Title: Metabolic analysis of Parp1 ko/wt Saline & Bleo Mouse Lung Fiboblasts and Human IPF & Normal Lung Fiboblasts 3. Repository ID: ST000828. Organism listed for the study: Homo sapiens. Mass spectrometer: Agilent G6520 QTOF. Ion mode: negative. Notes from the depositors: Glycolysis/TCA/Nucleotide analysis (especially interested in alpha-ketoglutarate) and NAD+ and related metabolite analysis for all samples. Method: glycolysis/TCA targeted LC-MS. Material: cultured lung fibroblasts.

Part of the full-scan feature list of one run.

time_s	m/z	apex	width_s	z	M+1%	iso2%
1317	94.979	5.6e2	47	-	-	-
1318	504.941	1.2e3	12	-	-	-
1319	1010.020	6.7e2	27	-	-	-
1320	305.018	6.5e2	10	-	-	-
1320	521.916	6.1e2	11	-	-	-
1321	176.983	5.7e2	26	-	-	-
1322	143.107	8.8e2	17	-	-	-
1324	827.985	1.0e3	94	-	-	-
1324	246.887	6.9e2	11	-	-	-
1324	909.051	5.5e2	30	-	-	-
1325	1005.963	6.5e2	16	-	-	-
1326	234.922	1.0e3	13	-	-	-
1327	388.944	7.9e2	10	-	-	-
1327	372.967	7.1e2	9	-	-	-
1328	547.942	1.2e3	11	1	28	-
1328	116.968	9.6e2	19	-	-	-
1328	229.013	5.9e2	8	-	-	-
1329	197.039	1.5e3	14	-	-	-
1329	448.002	6.9e2	9	-	-	-
1329	156.942	6.3e2	12	-	-	-
1330	158.924	1.2e3	17	-	-	-
1330	603.916	9.0e2	12	-	-	-
1330	156.946	8.5e2	14	-	-	-
1330	408.010	7.1e2	10	-	-	-
1330	156.987	7.1e2	35	-	-	-
1330	272.880	6.0e2	14	-	-	-
1331	332.910	7.1e2	11	-	-	-
1331	447.998	6.6e2	10	-	-	-
1332	284.266	8.1e2	54	-	-	-
1337	248.043	8.0e2	24	-	-	-
1337	192.904	6.5e2	53	-	-	-
1339	978.978	6.5e2	110	-	-	-
1339	223.018	6.5e2	12	-	-	-
1340	259.920	8.9e2	10	-	-	-
1340	338.999	7.5e2	8	-	-	-
1342	332.914	1.1e3	26	-	-	-
1343	336.897	1.0e3	81	-	-	-
1343	263.051	8.1e2	15	-	-	-
1343	331.912	5.7e2	14	-	-	-
1344	196.901	5.9e2	19	-	-	-
1345	257.922	7.7e2	8	-	-	-
1345	156.942	7.6e2	13	-	-	-
1346	171.133	6.4e2	9	-	-	-
1347	274.050	9.3e2	35	-	-	-
1348	983.996	1.0e3	19	-	-	-
1348	256.237	9.7e2	20	-	-	-
1348	287.911	7.7e2	22	-	-	-
1348	255.822	6.4e2	20	-	-	-
1349	487.286	1.0e3	35	-	-	-
1349	257.927	7.9e2	21	-	-	-
1349	121.032	6.6e2	5	-	-	-
1350	331.918	6.3e2	17	-	-	-
1351	581.954	6.8e2	4	-	-	-
1351	195.031	5.8e2	8	-	-	-
1353	364.887	7.2e2	35	-	-	-
1354	233.924	1.2e3	87	-	-	-
1354	909.059	6.0e2	18	-	-	-
1355	227.200	7.0e2	15	-	-	-
1355	1007.995	6.6e2	12	-	-	-
1355	299.002	6.1e2	15	-	-	-
1355	197.806	5.7e2	34	-	-	-
1355	212.927	5.7e2	31	-	-	-
1356	981.722	5.8e2	7	-	-	-
1356	281.245	5.7e2	23	-	-	-
1356	305.020	5.6e2	32	-	-	-
1357	157.123	1.3e3	42	-	-	-
1357	332.915	9.2e2	11	-	-	-
1361	116.971	9.4e2	9	-	-	-
1363	325.018	1.2e3	20	-	-	-
1363	234.922	9.8e2	41	-	-	-
1363	257.817	8.1e2	12	-	-	-
1363	219.844	7.7e2	9	-	-	-
1363	728.992	6.0e2	53	-	-	-
1364	248.042	8.1e2	22	-	-	-
1364	996.288	7.0e2	10	-	-	-
1364	115.076	6.3e2	9	-	-	-
1364	345.087	6.2e2	21	-	-	-
1364	176.986	5.6e2	10	-	-	-
1365	194.904	1.3e3	17	-	-	-
1365	270.932	8.8e2	8	-	-	-
1365	255.820	7.4e2	21	-	-	-
1365	235.181	5.6e2	21	-	-	-
1368	605.992	1.3e3	12	-	-	-
1368	193.052	1.0e3	47	-	-	-
1368	176.042	8.4e2	10	-	-	-
1370	983.998	1.0e3	13	-	-	-
1370	121.029	7.2e2	7	-	-	-
1371	248.971	1.4e3	62	-	-	-
1371	257.924	9.1e2	27	-	-	-
1372	314.905	9.4e2	20	-	-	-
1372	331.916	7.8e2	11	-	-	-
1374	116.969	9.4e2	25	-	-	-
1375	306.074	8.9e2	25	-	-	-
1375	248.041	6.8e2	7	-	-	-
1376	193.054	1.0e3	23	-	-	-
1376	984.013	9.6e2	7	-	-	-
1376	192.955	6.4e2	17	-	-	-
1376	263.053	5.9e2	14	-	-	-
1377	984.000	1.1e3	17	-	-	-
1377	1007.995	7.0e2	15	-	-	-
1378	543.962	1.1e3	12	-	-	-
1378	276.930	7.8e2	24	-	-	-
1378	129.090	5.8e2	10	-	-	-
1380	256.236	1.0e3	46	-	-	-
1380	246.891	7.2e2	15	-	-	-
1381	257.922	7.8e2	9	-	-	-
1381	331.922	7.3e2	7	-	-	-
1382	581.948	7.9e2	21	-	-	-
1382	177.038	6.1e2	10	-	-	-
1383	259.921	6.6e2	22	-	-	-
1385	1176.242	8.2e2	26	-	-	-
1386	209.934	1.1e3	95	-	-	-
1386	982.301	9.3e2	8	-	-	-
1386	248.041	9.3e2	13	-	-	-
1386	338.986	8.8e2	8	-	-	-
1386	132.935	8.4e2	15	-	-	-
1386	581.957	7.9e2	30	-	-	-
1386	142.021	6.3e2	8	-	-	-
1388	208.072	8.1e2	12	-	-	-
1389	325.014	9.8e2	7	-	-	-
1389	270.935	6.3e2	27	-	-	-
1389	136.890	6.3e2	59	-	-	-
1389	121.030	5.7e2	21	-	-	-
1390	257.924	9.6e2	22	-	-	-
1390	257.818	6.0e2	33	-	-	-
1391	246.892	6.4e2	6	-	-	-
1391	156.987	5.9e2	32	-	-	-
1393	755.982	9.9e2	172	-	-	-
1394	984.000	1.2e3	33	-	-	-
1395	194.908	1.2e3	13	-	-	-
1395	246.887	8.9e2	16	-	-	-
1395	314.902	7.8e2	6	-	-	-
1395	274.050	7.8e2	12	-	-	-
1396	212.926	5.6e2	39	-	-	-
1397	487.287	7.4e2	35	-	-	-
1397	255.820	7.0e2	41	-	-	-
1398	306.073	7.7e2	16	-	-	-
1398	313.910	6.8e2	10	-	-	-
1399	1010.024	6.5e2	60	-	-	-
1399	94.980	5.5e2	30	-	-	-
1400	285.095	1.2e3	9	-	-	-
1401	156.947	9.3e2	15	-	-	-
1402	234.924	8.3e2	15	-	-	-
1402	709.940	6.0e2	39	-	-	-
1403	234.921	1.2e3	81	-	-	-
1403	116.968	8.8e2	34	-	-	-
1403	274.047	7.7e2	7	-	-	-
1403	121.028	6.8e2	21	-	-	-
1404	176.044	1.1e3	116	-	-	-
1404	248.044	6.1e2	10	-	-	-
1405	193.052	8.9e2	6	-	-	-
1405	311.908	7.2e2	39	-	-	-
1406	197.043	6.2e2	14	-	-	-
1407	156.943	9.1e2	20	-	-	-
1407	299.006	6.0e2	14	-	-	-
1408	257.920	9.9e2	6	-	-	-
1408	287.910	5.6e2	44	-	-	-
1409	211.930	6.9e2	14	-	-	-
1409	263.053	6.7e2	24	-	-	-
1411	248.972	1.3e3	21	-	-	-
1411	248.040	7.1e2	7	-	-	-
1412	248.970	1.2e3	25	-	-	-
1412	132.937	6.9e2	36	-	-	-
1413	276.931	7.9e2	29	-	-	-
1414	325.013	1.1e3	12	-	-	-
1414	313.906	6.1e2	9	-	-	-
1415	329.920	7.2e2	46	-	-	-
1415	192.956	6.5e2	28	-	-	-
1415	214.911	6.3e2	11	-	-	-
1415	305.021	5.6e2	12	-	-	-
1416	581.951	5.6e2	19	-	-	-
1417	256.237	9.1e2	28	-	-	-
1417	263.048	7.4e2	9	-	-	-
1417	248.043	7.3e2	10	-	-	-
1417	241.217	6.3e2	68	-	-	-
1417	260.918	5.6e2	9	-	-	-
1418	208.069	7.7e2	24	-	-	-
1418	909.053	5.9e2	87	-	-	-
1419	186.972	6.9e2	116	-	-	-
1419	197.805	5.8e2	25	-	-	-
1419	284.263	5.7e2	10	-	-	-
1421	196.903	7.1e2	6	-	-	-
1421	1008.008	6.2e2	6	-	-	-
1422	332.914	1.0e3	53	-	-	-
1422	311.907	5.6e2	5	-	-	-
1424	285.096	1.3e3	17	-	-	-
1424	257.921	1.1e3	7	-	-	-
1424	325.019	9.6e2	23	-	-	-
1424	246.888	6.6e2	41	-	-	-
1425	259.922	6.6e2	21	-	-	-
1426	208.071	7.1e2	26	-	-	-
1426	1007.997	6.2e2	33	-	-	-
1427	1010.020	7.2e2	21	-	-	-
1427	257.819	6.7e2	14	-	-	-
1428	233.924	1.3e3	46	-	-	-
1428	94.981	6.9e2	7	-	-	-
1430	128.035	1.0e3	12	-	-	-
1431	193.054	1.2e3	29	-	-	-
1431	156.944	1.1e3	64	-	-	-
1431	263.055	6.4e2	14	-	-	-
1432	194.905	1.5e3	63	-	-	-
1432	115.075	6.3e2	108	-	-	-
1432	287.909	6.0e2	23	-	-	-
1432	255.818	5.7e2	12	-	-	-
1433	331.918	6.1e2	19	-	-	-
1434	882.018	6.4e2	7	-	-	-
1434	171.135	6.3e2	16	-	-	-
1434	121.032	6.1e2	27	-	-	-
1435	248.970	1.1e3	26	-	-	-
1435	1010.026	6.3e2	12	-	-	-
1436	978.983	6.6e2	27	-	-	-
1436	709.936	6.3e2	19	-	-	-
1438	116.971	6.4e2	15	-	-	-
1438	260.919	5.8e2	11	-	-	-
1439	310.902	6.7e2	19	-	-	-
1440	364.887	7.3e2	75	-	-	-
1440	329.921	5.6e2	13	-	-	-
1442	132.935	5.6e2	28	-	-	-
1443	292.890	1.2e3	52	-	-	-
1443	284.269	5.8e2	9	-	-	-
1445	193.052	1.1e3	4	-	-	-
1445	257.817	5.7e2	21	-	-	-
1446	171.101	6.9e2	49	-	-	-
1447	314.905	9.3e2	32	-	-	-
1447	325.014	9.3e2	22	-	-	-
1448	982.479	6.4e2	10	-	-	-
1448	978.970	6.2e2	12	-	-	-
1448	270.930	5.6e2	17	-	-	-
1452	209.933	1.3e3	149	-	-	-
1452	177.038	6.0e2	23	-	-	-
1452	255.821	5.9e2	16	-	-	-
1453	331.913	5.6e2	10	-	-	-
1458	306.076	8.3e2	25	-	-	-
1458	1080.009	7.9e2	136	-	-	-
1459	325.020	6.5e2	9	-	-	-
1459	287.910	5.7e2	13	-	-	-
1460	192.957	6.4e2	8	-	-	-
1461	284.267	8.4e2	28	-	-	-
1461	208.070	8.3e2	16	-	-	-
1461	156.948	6.9e2	9	-	-	-
1462	257.924	1.2e3	64	-	-	-
1463	314.904	8.0e2	16	-	-	-
1464	982.299	8.4e2	10	-	-	-
1464	259.923	7.9e2	13	-	-	-
1464	94.979	5.8e2	33	-	-	-
1465	129.092	7.2e2	7	-	-	-
1465	364.889	6.4e2	49	-	-	-
1466	331.917	7.2e2	28	-	-	-
1467	487.284	7.0e2	26	-	-	-
1468	116.970	8.3e2	39	-	-	-
1469	233.922	1.2e3	21	-	-	-
1469	248.972	1.2e3	12	-	-	-
1470	157.122	1.2e3	131	-	-	-
1470	171.134	6.4e2	6	-	-	-
1470	299.002	6.1e2	27	-	-	-
1471	1063.021	8.5e2	209	-	-	-
1472	285.099	1.4e3	82	-	-	-
1472	259.918	8.6e2	17	-	-	-
1472	306.074	7.4e2	12	-	-	-
1474	248.043	7.9e2	52	-	-	-
1474	192.957	6.7e2	13	-	-	-
1474	270.933	6.4e2	6	-	-	-
1475	292.888	1.0e3	11	-	-	-
1475	209.064	6.1e2	10	-	-	-
1475	958.236	6.0e2	8	-	-	-
1476	581.953	8.2e2	15	-	-	-
1476	310.901	8.1e2	44	-	-	-
1476	255.820	7.3e2	23	-	-	-
1476	1177.236	6.6e2	22	-	-	-
1477	193.052	1.1e3	40	-	-	-
1477	314.908	8.3e2	16	-	-	-
1478	276.927	6.6e2	9	-	-	-
1480	313.907	6.4e2	41	-	-	-
1484	248.043	7.5e2	7	-	-	-
1484	1080.007	7.1e2	37	-	-	-
1485	156.946	9.2e2	32	-	-	-
1485	1010.029	6.8e2	10	-	-	-
1486	857.974	1.2e3	189	-	-	-
1486	856.981	8.1e2	30	-	-	-
1486	978.976	6.9e2	35	-	-	-
1486	306.073	6.7e2	9	-	-	-
1486	1008.000	6.2e2	32	-	-	-
1488	194.906	1.2e3	22	-	-	-
1488	192.958	7.7e2	12	-	-	-
1489	194.909	1.4e3	15	-	-	-
1489	211.931	5.7e2	10	-	-	-
1489	487.289	5.6e2	36	-	-	-
1490	270.933	6.0e2	19	-	-	-
1490	177.040	5.9e2	11	-	-	-
1490	209.065	5.6e2	10	-	-	-
1491	248.971	1.1e3	23	-	-	-
1491	248.045	6.1e2	4	-	-	-
1492	1176.235	1.2e3	66	-	-	-
1492	171.103	7.4e2	23	-	-	-
1492	909.055	6.1e2	53	-	-	-
1492	940.001	5.9e2	50	-	-	-
1492	142.020	5.8e2	11	-	-	-
1492	882.024	5.6e2	20	-	-	-
1493	259.919	8.0e2	82	-	-	-
1493	314.903	7.3e2	10	-	-	-
1493	305.021	6.3e2	18	-	-	-
1493	581.963	5.6e2	6	-	-	-
1494	263.053	7.6e2	9	-	-	-
1494	257.819	6.9e2	14	-	-	-
1494	1008.007	6.8e2	6	-	-	-
1495	306.075	7.8e2	95	-	-	-
1497	173.077	5.5e2	21	-	-	-
1501	116.971	8.3e2	49	-	-	-
1501	331.919	6.7e2	13	-	-	-
1501	994.023	5.7e2	23	-	-	-
1502	1005.971	8.6e2	44	-	-	-
1502	364.887	7.9e2	72	-	-	-
1502	276.933	6.4e2	17	-	-	-
1502	311.907	6.0e2	11	-	-	-
1503	256.235	8.8e2	82	-	-	-
1504	176.042	1.3e3	9	-	-	-
1505	211.930	7.3e2	25	-	-	-
1505	248.041	7.2e2	17	-	-	-
1505	299.002	6.1e2	9	-	-	-
1506	136.890	6.4e2	81	-	-	-
1507	156.942	9.7e2	9	-	-	-
1507	263.050	7.7e2	37	-	-	-
1507	223.019	7.0e2	15	-	-	-
1507	115.076	5.6e2	16	-	-	-
1508	194.905	1.2e3	22	-	-	-
1509	827.985	1.0e3	43	-	-	-
1509	241.216	7.1e2	18	-	-	-
1509	487.288	6.1e2	44	-	-	-
1509	255.822	5.9e2	20	-	-	-
1509	470.254	5.6e2	25	-	-	-
1510	234.921	1.3e3	55	-	-	-
1510	332.912	7.3e2	14	-	-	-
1510	364.891	6.4e2	8	-	-	-
1511	155.946	1.4e3	177	-	-	-
1511	292.890	1.3e3	62	-	-	-
1511	310.904	6.1e2	5	-	-	-
1513	331.921	6.2e2	13	-	-	-
1514	288.908	1.6e3	107	-	-	-
1514	984.011	1.2e3	28	-	-	-
1514	982.282	8.8e2	9	-	-	-
1514	1008.008	7.4e2	12	-	-	-
1514	311.904	6.8e2	7	-	-	-
1516	261.059	1.5e3	14	-	-	-
1516	248.971	1.2e3	61	-	-	-
1516	171.138	5.6e2	16	-	-	-
1518	248.970	1.1e3	10	-	-	-
1519	1063.031	7.0e2	14	-	-	-
1520	257.924	1.1e3	73	-	-	-
1521	310.899	7.8e2	13	-	-	-
1522	274.051	6.9e2	96	-	-	-
1522	581.957	6.8e2	43	-	-	-
1522	882.015	6.1e2	26	-	-	-
1522	115.074	5.5e2	18	-	-	-
1523	983.993	1.2e3	11	-	-	-
1523	332.916	8.8e2	16	-	-	-
1523	305.021	5.6e2	32	-	-	-
1524	968.002	1.2e3	75	-	-	-
1524	157.123	1.1e3	29	-	-	-
1524	155.948	9.8e2	10	-	-	-
1525	234.923	1.1e3	16	-	-	-
1526	1010.026	6.7e2	40	-	-	-
1526	1177.234	5.6e2	47	-	-	-
1527	248.045	7.3e2	22	-	-	-
1527	1008.000	6.3e2	26	-	-	-
1528	337.895	5.9e2	12	-	-	-
1531	156.944	1.2e3	55	-	-	-
1531	209.935	8.8e2	10	-	-	-
1531	248.041	8.3e2	7	-	-	-
1531	276.929	7.2e2	26	-	-	-
1532	186.974	6.6e2	21	-	-	-
1534	192.957	5.9e2	11	-	-	-
1534	856.973	5.9e2	6	-	-	-
1535	310.904	8.2e2	15	-	-	-
1535	112.983	6.3e2	5	-	-	-
1537	984.004	1.1e3	30	-	-	-
1538	755.975	7.7e2	8	-	-	-
1538	270.937	6.0e2	25	-	-	-
1539	248.044	9.1e2	9	-	-	-
1542	299.002	7.8e2	25	-	-	-
1544	978.973	6.7e2	29	-	-	-
1544	223.019	6.6e2	19	-	-	-
1546	287.911	7.2e2	66	-	-	-
1546	313.906	6.9e2	31	-	-	-
1548	292.891	1.3e3	30	-	-	-
1548	276.932	6.4e2	28	-	-	-
1549	325.015	7.7e2	8	-	-	-
1549	284.268	6.3e2	83	-	-	-
1551	310.904	6.4e2	7	-	-	-
1551	136.892	6.1e2	44	-	-	-
1552	194.906	1.3e3	34	-	-	-
1554	234.921	1.1e3	53	-	-	-
1555	171.101	9.3e2	23	-	-	-
1555	248.043	6.2e2	13	-	-	-
1557	332.913	9.4e2	68	-	-	-
1557	255.822	8.1e2	32	-	-	-
1559	285.098	1.3e3	64	-	-	-
1559	157.124	1.2e3	5	-	-	-
1559	208.070	8.7e2	74	-	-	-
1560	155.946	1.2e3	34	-	-	-
1560	257.817	8.5e2	75	-	-	-
